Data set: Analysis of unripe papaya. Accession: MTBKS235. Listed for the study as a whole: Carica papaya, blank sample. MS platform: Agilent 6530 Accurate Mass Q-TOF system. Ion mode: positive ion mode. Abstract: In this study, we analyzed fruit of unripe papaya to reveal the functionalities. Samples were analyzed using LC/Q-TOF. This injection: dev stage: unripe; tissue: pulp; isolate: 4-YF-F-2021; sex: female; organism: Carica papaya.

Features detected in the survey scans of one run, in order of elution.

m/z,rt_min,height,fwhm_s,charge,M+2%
642.129,1.89,1.7e3,3,-,-
188.091,1.89,1.7e3,5,-,-
465.116,1.89,1.7e3,1,-,-
125.000,1.89,1.6e3,6,-,-
921.270,1.89,1.3e3,4,-,-
549.209,1.90,2.3e3,4,1,-
937.242,1.90,1.7e3,3,-,-
709.162,1.90,1.7e3,2,1,-
351.068,1.90,1.4e3,5,-,-
725.237,1.90,3.5e3,5,1,-
627.163,1.90,2.5e3,3,1,-
709.153,1.90,2.0e3,4,1,51
447.003,1.90,1.9e3,3,-,-
101.071,1.90,1.9e3,5,-,-
725.135,1.90,1.4e3,3,-,-
906.291,1.90,1.4e3,3,-,-
303.056,1.90,1.4e3,2,-,-
447.010,1.91,2.1e3,3,-,-
284.078,1.91,1.7e3,3,-,-
156.068,1.91,1.7e3,7,-,-
433.067,1.91,1.4e3,3,-,-
168.058,1.91,1.3e3,2,-,-
196.062,1.91,1.3e3,3,-,-
74.058,1.91,3.0e3,6,-,-
497.144,1.91,1.9e3,3,-,-
269.113,1.92,3.1e3,1,-,-
197.090,1.92,2.7e3,6,-,-
174.070,1.92,1.4e3,4,-,-
251.106,1.92,1.8e3,2,-,-
214.072,1.92,1.6e3,7,-,-
213.084,1.92,2.2e3,4,-,-
215.099,1.92,2.0e3,5,-,-
165.064,1.92,1.9e3,10,-,-
513.027,1.92,1.6e3,3,-,-
224.055,1.92,1.5e3,6,-,-
196.060,1.92,1.3e3,4,-,-
482.076,1.92,1.3e3,6,-,-
231.098,1.93,3.8e3,8,-,-
497.141,1.93,2.5e3,5,1,38
132.061,1.93,2.2e3,5,-,-
318.106,1.93,1.6e3,1,-,-
190.071,1.93,1.5e3,8,-,-
212.076,1.93,3.9e3,4,-,-
152.033,1.93,2.2e3,7,-,-
76.039,1.93,1.5e3,4,-,-
513.117,1.93,1.4e3,1,-,-
222.090,1.93,1.3e3,2,-,-
270.113,1.93,1.3e3,2,-,-
301.016,1.93,1.3e3,6,-,-
245.110,1.93,1.3e3,6,-,-
161.068,1.94,2.5e3,6,-,-
513.031,1.94,2.0e3,3,-,-
758.171,1.94,1.4e3,2,1,-
256.088,1.94,3.1e3,4,-,-
595.115,1.94,2.5e3,3,-,-
757.166,1.94,1.6e3,3,-,-
182.042,1.94,1.5e3,5,-,-
195.075,1.94,2.1e3,7,-,-
213.087,1.94,1.6e3,4,-,-
726.231,1.94,1.4e3,4,-,-
232.086,1.94,1.4e3,4,-,-
194.078,1.95,3.7e3,4,-,-
172.060,1.95,2.4e3,8,-,-
150.061,1.95,2.2e3,4,-,-
208.060,1.95,1.9e3,1,-,-
166.053,1.95,3.4e3,7,-,-
216.086,1.95,1.7e3,4,-,-
465.066,1.95,1.4e3,4,-,-
229.082,1.96,3.3e3,5,-,-
203.146,1.96,1.9e3,3,-,-
592.991,1.96,1.6e3,3,-,-
235.097,1.96,3.9e3,7,-,-
821.153,1.96,3.3e3,8,1,-
254.064,1.96,2.3e3,1,-,-
314.106,1.96,1.6e3,1,-,-
462.178,1.97,4.0e3,4,-,-
448.164,1.97,3.2e3,4,-,-
90.055,1.97,2.2e3,4,-,-
593.193,1.97,1.4e3,5,-,-
400.142,1.97,2.8e3,9,-,-
492.176,1.97,1.8e3,5,-,-
128.065,1.97,4.0e3,6,-,-
98.985,1.97,3.0e3,7,-,-
126.054,1.97,2.2e3,9,-,-
329.106,1.97,1.8e3,2,-,-
222.093,1.97,1.6e3,3,-,-
142.049,1.97,1.5e3,8,-,-
314.109,1.97,1.3e3,2,-,-
188.089,1.98,1.7e3,5,-,-
191.099,1.98,1.7e3,8,-,-
424.148,1.98,1.4e3,3,-,-
704.709,1.98,3.6e3,5,-,-
311.252,1.98,1.6e3,2,-,-
465.061,1.98,1.4e3,2,-,-
457.162,1.99,3.1e3,10,-,-
638.217,1.99,3.0e3,4,1,-
104.070,1.99,2.8e3,5,-,-
652.224,1.99,2.5e3,4,-,-
534.152,1.99,1.7e3,6,-,-
164.069,1.99,2.7e3,5,-,-
353.146,1.99,2.4e3,3,-,-
284.076,1.99,1.9e3,3,-,-
281.574,1.99,1.8e3,4,-,-
284.121,1.99,1.8e3,2,-,-
458.162,1.99,1.7e3,2,-,-
703.183,1.99,1.4e3,3,-,-
384.086,1.99,1.4e3,3,-,-
129.064,1.99,3.8e3,6,-,-
225.015,1.99,3.6e3,7,-,-
504.189,1.99,2.3e3,3,-,-
308.110,1.99,2.0e3,3,-,-
777.243,1.99,2.0e3,4,2,-
785.235,1.99,1.6e3,2,-,-
263.068,1.99,1.6e3,3,-,-
447.186,1.99,1.5e3,5,-,-
276.114,1.99,1.5e3,3,-,-
368.158,1.99,1.3e3,3,-,-
254.066,2.00,3.6e3,4,-,-
366.106,2.00,2.9e3,5,-,-
55.018,2.00,2.5e3,6,-,-
684.249,2.00,2.4e3,3,-,-
423.097,2.00,1.9e3,3,-,-
614.177,2.00,1.8e3,4,2,-
86.032,2.00,1.8e3,7,-,-
606.188,2.00,3.7e3,4,2,-
867.270,2.00,1.7e3,4,1,-
470.157,2.00,1.5e3,8,-,-
424.151,2.00,1.4e3,3,-,-
262.080,2.01,3.9e3,3,-,-
837.128,2.01,3.5e3,7,-,-
527.158,2.01,2.7e3,4,1,-
81.034,2.01,2.0e3,5,-,-
622.167,2.01,1.8e3,4,-,-
435.133,2.01,1.8e3,4,2,-
443.123,2.01,1.7e3,4,-,-
541.639,2.01,3.0e3,5,2,-
705.201,2.01,2.7e3,4,-,-
712.697,2.01,2.5e3,4,2,-
607.191,2.01,2.1e3,4,-,-
687.212,2.01,1.5e3,3,2,-
217.077,2.01,1.4e3,5,-,-
57.034,2.01,1.4e3,7,-,-
215.061,2.01,1.3e3,2,-,-
229.072,2.02,4.0e3,2,-,-
61.040,2.02,3.3e3,5,-,-
189.086,2.02,2.3e3,4,-,-
223.061,2.02,2.2e3,5,-,-
745.206,2.02,1.8e3,5,-,-
368.162,2.02,1.5e3,4,-,-
505.178,2.02,1.3e3,3,-,-
243.061,2.02,3.6e3,7,-,-
519.174,2.02,3.2e3,4,-,-
272.081,2.02,2.0e3,4,-,-
255.101,2.02,1.3e3,2,-,-
161.092,2.02,3.7e3,3,-,-
439.153,2.02,2.2e3,16,-,-
379.098,2.02,1.3e3,2,-,-
237.114,2.03,3.5e3,6,-,-
625.134,2.03,2.8e3,4,-,-
344.124,2.03,2.8e3,8,-,-
458.180,2.03,2.3e3,4,-,-
187.103,2.03,1.9e3,4,-,-
370.584,2.03,1.6e3,5,-,-
349.073,2.03,1.6e3,2,-,-
397.041,2.03,1.3e3,9,-,-
275.092,2.04,2.3e3,6,-,-
625.145,2.04,2.1e3,5,1,-
223.063,2.04,1.7e3,2,-,-
298.061,2.04,3.5e3,8,-,-
205.105,2.04,3.3e3,1,-,-
293.302,2.04,2.9e3,1,-,-
739.152,2.04,1.9e3,8,-,-
425.165,2.04,1.9e3,2,-,-
355.609,2.04,1.5e3,5,-,-
174.967,2.04,1.3e3,3,-,-
465.069,2.04,1.6e3,6,-,-
385.091,2.05,3.6e3,12,-,-
370.579,2.05,1.9e3,3,-,-
206.097,2.05,1.7e3,1,-,-
307.012,2.05,1.4e3,5,-,-
371.098,2.05,4.0e3,8,2,-
265.111,2.05,3.2e3,6,-,-
114.054,2.05,2.7e3,9,-,-
289.557,2.05,2.5e3,6,-,-
464.074,2.05,2.1e3,4,-,-
482.073,2.05,1.4e3,2,-,-
245.051,2.05,1.3e3,8,-,-
495.016,2.06,2.9e3,8,-,-
707.205,2.06,2.3e3,5,-,-
363.611,2.06,1.6e3,7,-,-
364.107,2.06,1.6e3,3,-,-
216.978,2.06,1.6e3,6,-,-
275.992,2.06,1.4e3,5,-,-
624.229,2.06,1.4e3,5,-,-
290.575,2.06,2.7e3,6,-,-
221.023,2.06,1.8e3,2,-,-
428.091,2.06,1.5e3,2,-,-
322.124,2.06,1.4e3,4,-,-
484.172,2.06,1.3e3,7,-,-
208.032,2.06,1.7e3,3,-,-
221.124,2.06,1.4e3,6,-,-
182.040,2.06,1.3e3,2,-,-
462.070,2.06,1.3e3,4,-,-
115.085,2.07,2.9e3,5,-,-
302.139,2.07,2.1e3,9,-,-
350.208,2.07,1.7e3,5,-,-
410.049,2.07,1.4e3,9,-,-
197.074,2.07,1.3e3,4,-,-
157.096,2.07,3.2e3,5,-,-
415.051,2.07,3.2e3,9,-,-
379.093,2.07,2.2e3,5,-,-
482.088,2.07,2.1e3,3,-,-
295.007,2.07,1.8e3,6,-,-
263.068,2.08,2.3e3,3,-,-
539.192,2.08,2.0e3,4,-,-
446.101,2.08,1.5e3,4,-,-
324.013,2.08,1.4e3,9,-,-
158.081,2.08,3.2e3,6,-,-
71.067,2.08,2.1e3,6,-,-
577.096,2.08,1.6e3,3,-,-
513.025,2.09,2.4e3,5,-,-
340.165,2.09,2.4e3,7,-,-
270.099,2.09,2.1e3,4,-,-
367.158,2.09,1.7e3,2,-,-
213.062,2.09,3.5e3,5,-,-
155.018,2.09,3.0e3,8,-,-
414.045,2.09,2.9e3,10,-,-
497.050,2.09,2.8e3,11,-,-
323.136,2.09,3.6e3,1,-,-
375.113,2.09,3.1e3,5,-,-
351.125,2.09,2.2e3,4,2,-
234.989,2.09,2.0e3,13,-,-
257.146,2.09,1.9e3,8,-,-
275.998,2.09,1.6e3,12,-,-
482.135,2.09,1.6e3,4,-,-
649.259,2.09,1.3e3,4,-,-
637.162,2.09,1.3e3,3,-,-
257.077,2.09,1.3e3,1,-,-
184.064,2.10,3.6e3,3,-,-
191.038,2.10,3.4e3,5,-,-
483.077,2.10,1.7e3,4,-,-
199.022,2.10,1.7e3,4,-,-
377.136,2.10,1.9e3,5,-,-
599.273,2.10,1.4e3,5,-,-
263.065,2.11,2.7e3,1,-,-
143.020,2.11,2.7e3,8,-,-
330.135,2.11,2.2e3,7,-,-
197.080,2.11,1.5e3,4,-,-
205.040,2.11,1.5e3,2,-,-
162.104,2.11,3.0e3,3,-,-
332.965,2.11,2.4e3,8,-,-
216.981,2.11,1.5e3,2,-,-
425.171,2.11,3.3e3,7,1,-
383.097,2.12,1.8e3,3,-,-
561.048,2.12,1.7e3,3,-,-
209.126,2.12,3.0e3,9,-,-
254.120,2.12,2.1e3,6,-,-
238.090,2.12,1.5e3,3,-,-
413.106,2.12,1.3e3,4,-,-
189.036,2.13,2.6e3,1,-,-
483.072,2.13,1.9e3,8,-,-
215.057,2.13,1.7e3,2,-,-
174.969,2.13,1.5e3,8,-,-
256.081,2.13,3.1e3,5,-,-
482.074,2.13,2.2e3,9,-,-
73.029,2.14,2.0e3,17,-,-
263.064,2.14,1.8e3,1,-,-
215.053,2.14,1.7e3,5,-,-
189.119,2.14,1.5e3,2,-,-
184.067,2.14,3.2e3,2,-,-
280.994,2.14,2.2e3,4,-,-
445.082,2.14,1.6e3,10,-,-
511.096,2.14,1.3e3,5,-,-
314.109,2.14,1.3e3,2,-,-
398.990,2.14,1.6e3,6,-,-
323.115,2.15,3.0e3,3,-,-
256.080,2.15,2.9e3,3,-,-
191.037,2.15,2.4e3,2,-,-
116.034,2.15,1.5e3,9,-,-
250.045,2.15,1.3e3,2,-,-
205.078,2.15,1.9e3,3,-,-
249.109,2.15,1.7e3,3,-,-
298.134,2.15,1.7e3,8,-,-
87.049,2.15,1.7e3,4,-,-
294.003,2.15,1.3e3,7,-,-
207.053,2.16,2.4e3,8,-,-
513.026,2.16,2.0e3,4,-,-
206.100,2.16,1.8e3,8,-,-
161.049,2.16,1.5e3,2,-,-
117.060,2.16,1.3e3,2,-,-
381.140,2.16,1.6e3,2,-,-
151.077,2.16,1.5e3,4,-,-
279.120,2.16,2.6e3,2,-,-
129.053,2.16,2.1e3,6,-,-
306.075,2.16,1.3e3,1,-,-
143.024,2.17,3.2e3,5,-,-
332.962,2.17,2.6e3,4,-,-
262.077,2.17,1.7e3,2,-,-
413.110,2.17,1.5e3,2,-,-
194.095,2.17,1.4e3,1,-,-
211.071,2.17,1.4e3,4,-,-
178.106,2.17,2.1e3,4,-,-
251.043,2.17,1.5e3,5,-,-
289.135,2.18,3.3e3,3,-,-
263.015,2.18,2.9e3,6,-,-
118.122,2.18,2.1e3,4,-,-
274.089,2.18,1.6e3,4,-,-
247.125,2.18,1.4e3,2,-,-
199.024,2.18,1.4e3,1,-,-
128.068,2.18,2.7e3,7,-,-
139.051,2.18,2.3e3,2,-,-
122.537,2.18,1.5e3,9,-,-
161.977,2.18,1.4e3,5,-,-
184.067,2.19,2.8e3,2,-,-
283.117,2.19,2.5e3,1,-,-
191.039,2.19,2.4e3,3,-,-
233.048,2.19,2.0e3,5,-,-
162.072,2.19,1.4e3,1,-,-
113.532,2.19,1.3e3,7,-,-
234.091,2.19,1.3e3,5,-,-
189.038,2.19,3.0e3,15,-,-
232.116,2.19,2.6e3,7,-,-
263.058,2.19,1.9e3,2,-,-
220.078,2.19,1.9e3,1,-,-
394.175,2.19,1.5e3,4,-,-
301.011,2.19,4.0e3,6,-,-
224.080,2.19,3.6e3,5,-,-
421.141,2.19,1.8e3,13,-,-
463.074,2.19,1.5e3,2,-,-
414.047,2.19,1.4e3,3,-,-
292.106,2.20,1.9e3,3,-,-
463.066,2.20,1.8e3,3,-,-
316.993,2.20,1.7e3,4,-,-
186.966,2.20,1.4e3,12,-,-
224.106,2.20,2.2e3,2,-,-
122.963,2.20,1.5e3,6,-,-
130.084,2.20,1.5e3,4,-,-
247.041,2.20,1.5e3,3,-,-
158.967,2.21,3.0e3,8,-,-
193.063,2.21,2.9e3,3,-,-
131.044,2.21,1.4e3,9,-,-
233.982,2.21,1.3e3,6,-,-
314.105,2.21,1.3e3,7,-,-
280.994,2.21,2.7e3,5,-,-
132.101,2.21,2.7e3,4,-,-
205.116,2.21,1.8e3,2,-,-
139.047,2.21,1.7e3,2,-,-
251.049,2.21,1.7e3,1,-,-
161.049,2.21,1.6e3,2,-,-
333.160,2.21,1.3e3,7,-,-
158.001,2.22,1.3e3,5,-,-
151.034,2.22,2.4e3,8,-,-
350.141,2.22,1.6e3,4,-,-
110.009,2.23,3.7e3,7,-,-
174.108,2.23,3.6e3,5,-,-
224.084,2.23,2.7e3,4,-,-
184.066,2.23,2.4e3,3,-,-
97.969,2.23,2.1e3,6,-,-
159.064,2.23,1.9e3,5,-,-
348.074,2.23,1.8e3,2,-,-
211.076,2.23,1.5e3,4,-,-
193.067,2.23,1.7e3,4,-,-
168.053,2.23,1.6e3,5,-,-
129.018,2.23,1.5e3,3,-,-
369.155,2.24,2.3e3,7,-,-
502.113,2.24,1.9e3,4,-,-
136.061,2.24,3.2e3,5,-,-
231.130,2.24,3.0e3,2,-,-
117.055,2.24,1.6e3,2,-,-
216.625,2.24,1.4e3,3,-,-
203.097,2.24,1.3e3,2,-,-
335.139,2.25,1.4e3,2,-,-
338.064,2.26,2.6e3,1,-,-
435.033,2.26,2.4e3,6,-,-
194.100,2.26,1.8e3,6,-,-
126.050,2.26,1.5e3,3,-,-
339.059,2.26,2.5e3,1,-,-
130.998,2.26,2.4e3,1,-,-
517.120,2.26,1.7e3,5,-,-
233.049,2.26,1.7e3,1,-,-
190.121,2.26,1.6e3,5,-,-
286.922,2.26,1.4e3,12,-,-
258.127,2.26,1.4e3,2,-,-
219.129,2.26,2.7e3,4,-,-
139.044,2.26,1.9e3,3,-,-
220.101,2.26,1.7e3,1,-,-
300.127,2.26,1.6e3,5,-,-
212.121,2.26,1.5e3,2,-,-
128.034,2.26,1.5e3,4,-,-
199.022,2.26,1.5e3,5,-,-
203.092,2.26,1.3e3,2,-,-
240.073,2.27,3.5e3,4,-,-
202.178,2.27,3.5e3,3,1,-
324.131,2.27,2.5e3,4,-,-
364.111,2.27,2.1e3,3,-,-
321.160,2.27,1.9e3,2,-,-
186.070,2.27,1.9e3,3,-,-
217.020,2.27,1.8e3,2,-,-
441.022,2.27,1.8e3,1,-,-
364.190,2.27,1.7e3,3,-,-
